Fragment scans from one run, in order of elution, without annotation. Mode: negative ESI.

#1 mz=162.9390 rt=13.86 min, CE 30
BIG PEAKS [> 33 %]: [61.987]
SMALL PEAKS [≤ 8 %]: [116.920, 119.049]

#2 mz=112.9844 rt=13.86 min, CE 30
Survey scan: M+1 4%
BIG PEAKS [> 33 %]: [51.702, 64.468, 68.994, 95.936]

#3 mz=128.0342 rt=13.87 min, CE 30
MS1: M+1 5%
BIG PEAKS [> 33 %]: [128.034]
SMALL PEAKS [≤ 8 %]: [57.246, 71.750, 79.441, 114.240, 122.071]

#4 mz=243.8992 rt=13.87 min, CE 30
BIG PEAKS [> 33 %]: [61.987, 197.906, 243.899]
SMALL PEAKS [≤ 8 %]: [151.912]

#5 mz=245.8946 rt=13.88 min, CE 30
BIG PEAKS [> 33 %]: [61.987, 199.901, 245.895]
SMALL PEAKS [≤ 8 %]: [78.079, 214.820, 218.998]

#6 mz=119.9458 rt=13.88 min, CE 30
BIG PEAKS [> 33 %]: [61.987]
SMALL PEAKS [≤ 8 %]: [57.694, 59.254, 87.376]

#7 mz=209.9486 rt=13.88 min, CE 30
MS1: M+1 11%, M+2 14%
BIG PEAKS [> 33 %]: [61.987, 209.949]

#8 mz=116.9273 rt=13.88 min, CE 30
BIG PEAKS [> 33 %]: [116.927]
MID-SIZE PEAKS [8–33 %]: [99.925]
SMALL PEAKS [≤ 8 %]: [73.028, 78.895]

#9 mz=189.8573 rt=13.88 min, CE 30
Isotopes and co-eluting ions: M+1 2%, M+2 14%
BIG PEAKS [> 33 %]: [143.864, 161.875]
MID-SIZE PEAKS [8–33 %]: [61.987, 189.858]

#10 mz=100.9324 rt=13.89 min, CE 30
BIG PEAKS [> 33 %]: [73.028, 100.932]
MID-SIZE PEAKS [8–33 %]: [59.012]

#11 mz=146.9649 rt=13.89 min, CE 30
BIG PEAKS [> 33 %]: [61.987]
SMALL PEAKS [≤ 8 %]: [109.908]

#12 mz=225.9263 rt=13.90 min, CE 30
BIG PEAKS [> 33 %]: [61.987, 225.926]

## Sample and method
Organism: Arabidopsis thaliana
Mass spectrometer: Thermo Q Exactive HF hybrid Orbitrap
Method: HILIC amide, negative mode
Material: plant tissue
Data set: Arabidopsis Nit1 knockout metabolomics
